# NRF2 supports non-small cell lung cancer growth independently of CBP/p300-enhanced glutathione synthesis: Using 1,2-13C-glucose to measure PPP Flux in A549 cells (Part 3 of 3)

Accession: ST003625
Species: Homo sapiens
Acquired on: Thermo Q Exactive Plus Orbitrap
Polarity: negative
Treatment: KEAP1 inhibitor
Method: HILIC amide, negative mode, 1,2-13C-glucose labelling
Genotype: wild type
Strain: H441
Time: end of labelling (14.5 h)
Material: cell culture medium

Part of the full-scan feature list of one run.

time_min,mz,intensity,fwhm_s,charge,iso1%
0.74,165.018,7.2e5,43,-,-
0.74,114.933,4.1e5,41,-,-
0.74,249.100,3.9e5,3,-,-
0.74,134.046,3.5e5,11,-,-
0.74,118.926,2.2e5,46,-,-
0.74,108.019,1.8e5,6,-,-
0.74,248.994,1.1e5,11,-,-
0.74,160.934,1.1e5,9,-,-
0.74,159.938,1.1e5,9,-,-
0.74,119.034,9.5e5,8,-,-
0.74,127.000,7.1e5,17,-,-
0.74,121.051,7.0e5,14,1,7
0.74,101.034,9.8e4,4,-,-
0.75,130.040,1.0e6,1,-,-
0.75,195.905,3.0e5,43,-,-
0.75,160.062,1.8e5,13,-,-
0.75,208.934,3.9e5,43,-,-
0.75,248.846,3.0e5,5,-,-
0.75,67.029,2.6e5,1,-,-
0.75,65.997,1.8e5,5,-,-
0.75,169.876,1.1e5,5,-,-
0.75,192.077,1.0e5,4,-,-
0.75,286.912,9.9e4,2,-,-
0.75,232.924,2.3e5,47,-,-
0.76,157.051,1.5e6,1,1,8
0.76,120.055,1.5e6,6,1,6
0.76,131.035,1.4e6,2,-,-
0.76,118.040,1.3e6,6,1,7
0.76,171.067,1.2e6,1,1,11
0.76,105.045,1.1e6,1,1,8
0.76,159.067,1.1e6,4,1,8
0.76,116.024,9.7e5,4,1,6
0.76,186.078,9.6e5,6,1,10
0.76,163.062,7.7e5,14,1,10
0.76,144.056,7.4e5,1,-,-
0.76,147.066,7.2e5,9,1,9
0.76,148.051,6.9e5,9,1,10
0.76,96.055,5.8e5,1,-,-
0.76,198.078,5.7e5,3,1,14
0.76,134.035,5.6e5,6,-,-
0.76,172.062,4.9e5,4,-,-
0.76,146.071,4.6e5,1,-,-
0.76,225.089,4.2e5,2,-,-
0.76,155.035,4.1e5,1,-,-
0.76,162.066,4.0e5,5,-,-
0.76,175.062,3.9e5,13,-,-
0.76,89.013,3.7e5,1,-,-
0.76,200.093,3.6e5,2,-,-
0.76,183.067,3.6e5,1,-,-
0.76,142.040,3.5e5,1,-,-
0.76,210.078,3.4e5,1,-,-
0.76,184.062,3.4e5,4,-,-
0.76,185.082,3.3e5,1,-,-
0.76,212.094,3.3e5,1,-,-
0.76,156.056,3.1e5,1,-,-
0.76,115.029,2.9e5,1,-,-
0.76,196.062,2.7e5,1,-,-
0.76,143.035,2.5e5,4,-,-
0.76,158.071,2.5e5,1,-,-
0.76,187.062,2.3e5,4,-,-
0.76,237.089,2.2e5,5,-,-
0.76,202.073,2.1e5,6,-,-
0.76,211.073,2.1e5,4,-,-
0.76,188.093,2.0e5,7,-,-
0.76,160.051,2.0e5,6,-,-
0.76,216.088,1.9e5,13,-,-
0.76,133.040,1.8e5,1,-,-
0.76,239.105,1.8e5,9,-,-
0.76,117.045,1.7e5,1,-,-
0.76,201.077,1.7e5,4,-,-
0.76,182.046,1.6e5,4,-,-
0.76,214.073,1.6e5,5,-,-
0.76,252.100,1.6e5,2,-,-
0.76,191.093,1.6e5,2,-,-
0.76,146.035,1.6e5,4,-,-
0.76,173.046,1.5e5,8,-,-
0.76,228.089,1.4e5,1,-,-
0.76,224.093,1.4e5,3,-,-
0.76,181.051,1.3e5,4,-,-
0.76,266.116,1.3e5,1,-,-
0.76,199.073,1.3e5,6,-,-
0.76,223.073,1.3e5,2,-,-
0.76,162.077,1.3e5,13,-,-
0.76,170.046,1.3e5,5,-,-
0.76,174.066,1.3e5,3,-,-
0.76,238.084,1.3e5,1,-,-
0.76,222.078,1.3e5,1,-,-
0.76,230.104,1.2e5,4,-,-
0.76,204.088,1.2e5,4,-,-
0.76,251.105,1.1e5,1,-,-
0.76,249.089,1.0e5,2,-,-
0.76,255.100,1.0e5,6,-,-
0.76,241.084,1.0e5,5,-,-
0.76,264.100,9.9e4,4,-,-
0.76,93.045,9.9e4,3,-,-
0.76,243.100,9.5e4,8,-,-
0.76,124.050,1.2e6,3,-,-
0.76,133.051,1.2e6,6,1,8
0.76,123.055,7.4e5,2,-,-
0.76,136.050,6.0e5,6,-,-
0.76,150.066,5.4e5,9,-,-
0.76,138.066,5.1e5,7,-,-
0.76,122.035,4.6e5,6,-,-
0.76,134.071,4.5e5,6,1,10
0.76,161.082,3.8e5,5,-,-
0.76,82.040,3.6e5,9,-,-
0.76,177.077,3.3e5,7,-,-
0.76,190.073,1.9e5,3,-,-
0.76,161.046,1.8e5,7,-,-
0.76,164.082,1.3e5,15,-,-
0.76,203.093,1.1e5,7,-,-
0.78,249.100,2.9e5,5,-,-
0.78,197.083,1.4e5,1,-,-
0.78,119.034,7.7e5,2,-,-
0.80,132.056,7.7e5,2,-,-
0.80,90.008,6.2e5,1,-,-
0.81,118.003,2.9e5,3,-,-
0.81,273.127,2.6e5,3,2,35
0.82,90.008,1.1e6,2,1,5
0.82,119.034,8.2e5,4,-,-
0.82,109.998,1.1e5,3,-,-
0.82,107.035,1.5e6,1,-,-
0.82,91.029,1.5e6,3,-,-
0.82,134.893,7.2e5,6,-,-
0.82,66.008,3.9e5,1,-,-
0.82,104.024,2.7e5,1,-,-
0.82,65.997,1.4e5,2,-,-
0.83,473.282,1.2e5,3,1,44
0.83,107.036,7.4e5,1,-,-
0.83,486.286,1.9e5,3,1,22
0.84,132.019,4.7e5,4,1,8
0.84,98.948,1.2e5,3,-,-
0.84,293.179,9.1e5,3,1,15
0.84,485.283,4.9e5,3,-,-
0.84,321.210,1.2e5,3,-,-
0.84,60.019,1.0e5,3,-,-
0.85,94.003,5.3e5,3,-,-
0.85,339.200,3.8e5,3,1,27
0.85,248.847,2.2e5,4,-,-
0.85,309.174,1.0e5,3,-,-
0.85,325.184,1.2e6,3,1,20
0.85,420.070,7.2e5,3,-,-
0.86,132.056,1.4e6,3,-,-
0.86,130.040,1.2e6,2,-,-
0.86,131.035,1.1e6,2,-,-
0.86,133.051,9.1e5,3,-,-
0.86,116.024,7.2e5,1,-,-
0.86,105.045,6.4e5,3,-,-
0.86,117.019,4.2e5,1,-,-
0.86,144.056,4.2e5,3,-,-
0.86,172.062,3.6e5,2,-,-
0.86,107.024,3.3e5,4,-,-
0.86,66.008,3.3e5,5,-,-
0.86,184.062,2.6e5,2,-,-
0.86,142.040,2.2e5,2,-,-
0.86,156.056,2.2e5,1,-,-
0.86,89.013,2.2e5,1,-,-
0.86,119.024,2.1e5,1,-,-
0.86,93.019,2.0e5,1,-,-
0.86,155.035,2.0e5,1,-,-
0.86,158.046,2.0e5,2,-,-
0.86,196.062,1.9e5,2,-,-
0.86,143.035,1.9e5,2,-,-
0.86,108.019,1.9e5,2,-,-
0.86,210.078,1.8e5,3,-,-
0.86,169.051,1.7e5,2,-,-
0.86,211.073,1.6e5,2,-,-
0.86,223.073,1.3e5,1,-,-
0.86,120.019,1.3e5,2,-,-
0.86,188.057,1.3e5,3,-,-
0.86,146.035,1.3e5,4,-,-
0.86,182.046,1.2e5,3,-,-
0.86,170.046,1.2e5,1,-,-
0.86,173.046,1.2e5,2,-,-
0.86,117.045,1.0e5,2,-,-
0.86,311.169,1.5e6,3,1,21
0.86,134.893,1.0e6,3,-,-
0.86,93.008,5.6e5,3,-,-
0.86,165.077,1.2e5,4,-,-
0.86,203.093,9.7e4,2,-,-
0.87,297.153,7.6e5,3,1,15
0.87,104.024,3.0e5,2,-,-
0.87,249.100,2.9e5,3,-,-
0.87,187.006,2.2e5,3,-,-
0.87,163.025,2.1e5,3,-,-
0.87,421.061,1.5e5,3,-,-
0.87,67.029,1.4e5,2,-,-
0.87,80.024,1.1e5,4,-,-
0.88,210.088,1.8e5,3,-,-
0.89,100.932,2.5e5,6,-,-
0.89,158.975,1.9e5,2,-,-
0.89,321.174,1.3e5,3,-,-
0.90,237.089,1.5e5,2,-,-
0.90,110.043,9.9e4,2,-,-
0.90,91.021,4.7e5,1,-,-
0.90,250.144,1.2e5,3,-,-
0.91,251.096,1.3e6,4,1,16
0.91,473.400,1.2e6,3,1,39
0.91,112.984,4.1e5,43,-,-
0.91,376.286,1.1e5,3,-,-
